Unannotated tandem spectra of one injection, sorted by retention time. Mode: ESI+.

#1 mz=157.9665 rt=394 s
+++, >50% at m/z 153.167.

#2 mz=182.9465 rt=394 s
+++, >50% at m/z 154.071, 155.052, 165.058, 178.999.
++, 15-50% at m/z 151.995, 165.090.

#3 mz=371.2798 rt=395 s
+++, >50% at m/z 268.264.
++, 15-50% at m/z 255.233.
+, <15% at m/z 269.268.

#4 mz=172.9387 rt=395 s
+++, >50% at m/z 158.003.
++, 15-50% at m/z 155.073.
+, <15% at m/z 153.969, 158.956, 159.100.

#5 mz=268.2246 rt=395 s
+++, >50% at m/z 229.099, 229.111.
++, 15-50% at m/z 185.956, 186.042, 189.967, 209.111, 211.200, 226.122, 228.266, 229.860.

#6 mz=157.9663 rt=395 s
+++, >50% at m/z 158.096.
++, 15-50% at m/z 158.001, 158.154.
+, <15% at m/z 156.990, 157.049, 157.077, 157.094, 157.102, 157.164, 158.119, 158.193.

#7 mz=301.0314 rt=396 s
+++, >50% at m/z 284.293.
++, 15-50% at m/z 172.861, 217.865, 218.878, 218.937, 242.023, 259.041, 262.145, 262.231, 262.238, 282.282, 284.313.
+, <15% at m/z 184.996, 201.884, 222.044, 231.062, 254.281, 261.014, 261.918, 262.891, 263.118, 264.270, 285.228, 285.306.

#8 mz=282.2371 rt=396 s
+++, >50% at m/z 241.888.
++, 15-50% at m/z 156.013, 199.999, 200.849, 200.862, 213.887, 240.231, 240.898, 240.974, 241.878, 242.885, 243.882, 244.127, 244.990, 245.002, 252.270.
+, <15% at m/z 184.886, 196.885, 199.031, 201.940, 207.160, 212.886, 213.899, 214.885, 214.901, 240.885, 242.902, 268.188.

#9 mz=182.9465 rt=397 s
+++, >50% at m/z 151.965, 159.120, 163.063, 165.096, 165.125, 165.954, 171.108, 172.116.

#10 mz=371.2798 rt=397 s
+++, >50% at m/z 255.233, 268.264.
+, <15% at m/z 256.237, 269.267.

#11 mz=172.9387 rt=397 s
+++, >50% at m/z 158.002.
++, 15-50% at m/z 159.105.
+, <15% at m/z 152.059, 155.088, 155.146, 155.970.

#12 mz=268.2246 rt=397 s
+++, >50% at m/z 184.025, 184.889, 185.097, 185.881, 185.982, 186.874, 189.969, 206.912, 226.016, 226.249, 226.883, 228.240, 229.116, 229.236, 229.860, 251.216.
++, 15-50% at m/z 230.219, 239.263, 244.906, 265.733.

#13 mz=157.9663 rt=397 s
+++, >50% at m/z 155.135.

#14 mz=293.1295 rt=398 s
+++, >50% at m/z 221.117.
++, 15-50% at m/z 193.122, 203.106, 239.129, 277.221.
+, <15% at m/z 165.126, 175.106, 175.115, 194.126, 209.929, 214.038, 222.120, 226.186, 236.146, 239.118, 240.130, 249.182, 251.051, 252.822, 254.031, 255.159, 277.177, 278.208, 279.227.

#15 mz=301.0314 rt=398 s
+++, >50% at m/z 284.298.
++, 15-50% at m/z 219.897, 261.085, 262.854.
+, <15% at m/z 152.921, 173.863, 174.874, 185.134, 195.012, 213.122, 217.854, 218.950, 221.090, 225.120, 243.015, 243.082, 244.876, 254.284, 255.219, 259.173, 260.824, 262.236, 263.135, 266.285, 285.220, 285.310.

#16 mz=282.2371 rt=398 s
+++, >50% at m/z 240.979, 241.882.
++, 15-50% at m/z 155.011, 172.861, 192.041, 199.864, 200.853, 200.863, 209.122, 211.216, 213.888, 213.900, 215.090, 240.959, 241.891, 243.883, 263.124, 265.261, 267.003.
+, <15% at m/z 150.091, 195.081, 197.044, 203.885, 239.893, 240.193, 240.272, 240.888, 244.139.

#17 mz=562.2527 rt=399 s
+++, >50% at m/z 562.304.

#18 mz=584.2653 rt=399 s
+++, >50% at m/z 584.317.

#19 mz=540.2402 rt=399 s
+++, >50% at m/z 540.291.

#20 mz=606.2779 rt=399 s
+++, >50% at m/z 606.331.

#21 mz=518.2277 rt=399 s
+++, >50% at m/z 518.278.

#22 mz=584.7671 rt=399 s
+++, >50% at m/z 584.318, 584.819.

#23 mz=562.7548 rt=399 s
+++, >50% at m/z 562.304, 562.806.

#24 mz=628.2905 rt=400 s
+++, >50% at m/z 298.035, 504.250, 622.377.
++, 15-50% at m/z 200.881, 225.129, 234.119, 267.137, 344.930, 374.687, 374.885, 393.118, 396.074, 396.214, 452.222, 467.081, 469.746, 482.294, 495.133, 500.113, 510.761, 519.275, 520.255, 562.307, 570.774, 571.677, 573.313, 597.216, 604.270.

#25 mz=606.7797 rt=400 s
+++, >50% at m/z 347.178, 377.740, 455.177, 460.729, 529.836, 557.251, 581.813, 591.471.

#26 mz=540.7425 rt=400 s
+++, >50% at m/z 540.290, 540.793.

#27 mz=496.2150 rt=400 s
+++, >50% at m/z 496.264.
+, <15% at m/z 496.362.

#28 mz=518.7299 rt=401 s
+++, >50% at m/z 518.277, 518.778.

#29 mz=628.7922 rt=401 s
+++, >50% at m/z 199.137, 204.122, 252.159, 269.152, 311.114, 402.401, 411.305, 496.274, 513.059, 516.320, 548.775, 586.306, 596.420.
++, 15-50% at m/z 159.084, 237.157, 292.932, 305.913, 454.012, 505.751, 506.152, 507.279, 512.277, 526.884, 556.253, 587.530, 605.952, 606.321, 622.876.

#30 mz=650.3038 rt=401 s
+++, >50% at m/z 163.081, 183.119, 198.098, 305.125, 324.092, 325.213, 386.848, 444.388, 478.145, 508.099, 569.294, 574.961, 580.784, 595.935, 599.362.
++, 15-50% at m/z 270.125, 325.033, 341.115, 420.925, 460.929, 467.219, 517.619, 544.060, 549.148, 551.030, 605.239, 618.319.

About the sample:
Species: Zostera marina
Preparation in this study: Extracts dissolved in MeOH:water 1:1 at 1 mg/mL, 1 uL injected on Acquity UPLC HSS T3 C18 column, water/acetonitrile formic acid gradient, Xevo G2-XS QTOF, DDA MS/MS.
Extract: leaf surface, isopropanol dipping
Method: UPLC-QTOF DDA MS/MS, 1 uL injection
Material: leaf
Data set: Zostera 171106 CDWpeak 150-1200mz
